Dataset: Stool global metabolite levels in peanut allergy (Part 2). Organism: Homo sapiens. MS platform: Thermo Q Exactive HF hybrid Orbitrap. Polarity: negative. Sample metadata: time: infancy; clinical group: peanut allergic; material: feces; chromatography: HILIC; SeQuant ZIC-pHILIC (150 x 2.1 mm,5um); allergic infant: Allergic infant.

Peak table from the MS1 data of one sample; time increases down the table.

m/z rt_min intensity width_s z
465.322 3.43 3.8e5 19 1
291.645 3.43 3.8e5 15 2
162.594 3.47 1.9e7 10 2
326.197 3.47 1.3e7 10 1
461.203 3.47 8.3e6 32 2
218.085 3.47 7.7e6 8 -
469.226 3.47 1.6e6 14 1
259.648 3.47 1.4e6 16 2
199.070 3.47 1.3e6 10 -
243.171 3.47 1.3e6 10 1
257.114 3.47 6.0e5 10 -
234.154 3.47 5.6e5 17 2
225.124 3.47 5.2e5 12 -
399.148 3.47 4.8e5 10 -
260.170 3.47 4.6e5 21 -
414.167 3.47 4.0e5 8 -
194.988 3.47 3.9e5 10 -
437.166 3.47 3.7e5 14 2
235.117 3.50 1.8e8 10 2
405.265 3.50 3.9e7 8 1
542.229 3.50 8.5e6 13 2
471.242 3.50 7.5e6 10 1
186.077 3.50 6.6e6 10 2
287.125 3.50 6.5e6 8 1
236.115 3.50 5.7e6 8 2
227.086 3.50 1.1e6 10 -
214.094 3.50 8.8e5 8 -
142.087 3.50 8.8e5 6 -
246.155 3.50 8.1e5 17 2
233.147 3.50 7.0e5 19 2
256.167 3.50 6.1e5 10 -
323.677 3.50 4.8e5 12 -
268.168 3.50 3.9e5 12 -
481.316 3.50 3.7e5 15 -
551.235 3.53 2.1e8 10 1
407.280 3.53 5.2e7 10 1
161.586 3.53 3.9e7 10 -
190.097 3.53 2.1e7 8 2
148.578 3.53 9.9e6 8 -
161.045 3.53 9.2e6 12 1
324.181 3.53 7.2e6 10 1
623.255 3.53 6.1e6 10 2
437.240 3.53 5.3e6 12 1
197.105 3.53 3.9e6 8 2
254.072 3.53 2.4e6 10 2
275.113 3.53 2.4e6 10 2
179.056 3.53 2.3e6 10 -
243.119 3.53 2.2e6 10 2
317.150 3.53 2.0e6 10 -
220.139 3.53 1.5e6 12 -
205.103 3.53 1.4e6 10 2
381.202 3.53 1.3e6 10 1
210.113 3.53 1.3e6 11 2
235.181 3.53 1.2e6 11 -
255.160 3.53 1.2e6 13 2
212.111 3.53 1.2e6 8 2
551.466 3.53 1.1e6 8 -
235.051 3.53 9.5e5 8 2
253.064 3.53 9.2e5 15 -
302.146 3.53 8.2e5 8 -
143.034 3.53 7.8e5 15 -
452.239 3.53 7.5e5 8 -
229.155 3.53 6.9e5 8 -
269.176 3.53 6.9e5 23 2
241.099 3.53 6.8e5 8 -
395.219 3.53 6.4e5 8 -
421.259 3.53 6.4e5 17 1
177.599 3.53 6.3e5 8 -
182.045 3.53 5.9e5 8 -
300.355 3.53 5.7e5 12 -
194.592 3.53 5.3e5 11 -
199.088 3.53 5.2e5 6 -
221.083 3.53 5.0e5 14 -
242.152 3.53 4.9e5 10 -
242.089 3.53 4.8e5 10 -
114.055 3.53 4.5e5 8 -
186.113 3.53 4.4e5 16 -
232.139 3.53 3.8e5 8 -
441.285 3.53 3.8e5 10 -
227.129 3.57 6.4e8 10 1
115.075 3.57 3.4e7 8 1
141.571 3.57 2.0e7 8 -
341.109 3.57 1.1e7 10 1
156.576 3.57 9.3e6 10 -
341.121 3.57 7.0e6 6 1
221.066 3.57 4.1e6 8 1
284.150 3.57 3.8e6 10 1
232.059 3.57 3.5e6 12 2
225.616 3.57 3.1e6 8 2
113.006 3.57 3.0e6 8 -
298.166 3.57 2.4e6 8 -
142.072 3.57 2.2e6 8 -
328.176 3.57 2.2e6 10 1
704.281 3.57 2.2e6 11 2
183.425 3.57 2.2e6 13 3
218.608 3.57 2.2e6 8 -
355.224 3.57 2.1e6 8 1
314.161 3.57 2.1e6 11 1
455.265 3.57 2.1e6 8 1
164.086 3.57 1.4e6 8 -
113.060 3.57 1.3e6 6 -
242.107 3.57 1.3e6 14 2
215.776 3.57 1.1e6 11 -
550.997 3.57 1.0e6 8 -
101.023 3.57 9.9e5 13 -
779.371 3.57 9.7e5 6 1
185.129 3.57 9.6e5 15 -
143.034 3.57 9.2e5 11 -
149.080 3.57 8.8e5 8 -
261.124 3.57 8.3e5 31 -
266.140 3.57 8.0e5 10 -
257.103 3.57 7.4e5 15 -
296.617 3.57 6.8e5 10 -
469.209 3.57 6.5e5 10 -
539.227 3.57 6.1e5 17 -
701.614 3.57 5.8e5 10 -
319.130 3.57 5.8e5 10 -
364.188 3.57 5.7e5 11 -
187.080 3.57 5.7e5 12 -
262.069 3.57 5.7e5 8 -
208.064 3.57 5.2e5 10 -
372.156 3.57 5.2e5 8 -
593.244 3.57 5.1e5 12 3
198.126 3.57 5.1e5 14 -
219.132 3.57 4.5e5 8 -
271.626 3.57 4.4e5 10 -
959.522 3.57 4.2e5 10 -
233.057 3.57 4.1e5 12 -
129.055 3.57 4.1e5 8 -
295.609 3.57 4.1e5 10 -
512.287 3.57 4.0e5 10 -
73.028 3.57 4.0e5 10 -
97.028 3.57 3.8e5 11 -
633.326 3.60 3.9e7 13 1
226.978 3.60 5.1e6 10 -
112.963 3.60 5.1e6 11 -
113.006 3.60 4.9e6 12 -
170.082 3.60 2.1e6 10 2
183.138 3.60 2.1e6 11 -
275.642 3.60 8.1e5 12 2
197.118 3.60 5.7e5 8 -
785.308 3.60 5.4e5 12 2
341.172 3.60 4.8e5 15 -
206.082 3.60 4.7e5 11 -
241.144 3.60 4.6e5 16 -
215.092 3.60 3.9e5 10 -
169.770 3.60 3.9e5 14 -
202.128 3.60 3.8e5 14 -
226.319 3.60 3.7e5 12 -
227.943 3.60 3.7e5 10 -
112.984 3.63 4.0e8 17 1
174.985 3.63 1.2e7 14 -
68.995 3.63 1.1e7 8 -
275.104 3.63 7.6e5 57 -
435.225 3.63 6.3e5 15 -
532.278 3.66 1.7e7 15 1
713.288 3.66 1.3e7 28 1
112.963 3.66 5.1e6 8 -
227.068 3.66 2.3e6 17 -
227.193 3.66 1.9e6 10 -
520.230 3.66 9.1e5 23 1
266.151 3.66 7.1e5 25 -
395.194 3.69 1.1e7 35 1
338.172 3.69 2.8e6 58 1
146.024 3.69 1.1e6 15 -
172.097 3.69 8.8e5 37 -
144.045 3.69 5.4e5 10 -
567.229 3.69 4.8e5 31 1
132.074 3.69 4.2e5 32 -
259.109 3.73 4.2e6 21 1
300.349 3.73 1.7e6 14 -
222.593 3.73 4.0e5 12 -
113.006 3.76 4.3e6 14 -
204.070 3.76 3.8e5 19 -
131.070 3.86 1.2e7 33 -
121.029 3.86 2.0e6 13 1
101.078 3.86 5.6e5 9 -
150.001 3.89 4.4e6 11 1
241.119 3.89 3.9e6 56 -
252.135 3.89 2.8e6 32 -
165.055 3.89 9.1e5 30 -
227.192 3.94 9.6e5 13 -
165.978 3.97 1.4e7 15 1
91.021 3.97 2.9e6 27 -
227.066 4.08 9.3e5 27 1
101.078 4.08 9.2e5 8 -
101.041 4.11 1.1e6 16 -
106.040 4.16 3.9e5 6 -
98.024 4.24 4.2e5 16 -
136.048 4.24 4.1e5 37 -
101.078 4.27 1.3e6 10 1
91.054 4.30 6.1e6 39 -
101.041 4.33 1.3e6 11 1
127.050 4.33 3.9e5 20 -
101.060 4.37 9.2e7 49 1
135.044 4.37 8.7e6 39 -
101.078 4.40 1.3e6 17 -
261.062 4.46 1.2e6 46 2
158.082 4.49 6.9e5 51 -
222.091 4.51 1.4e6 26 -
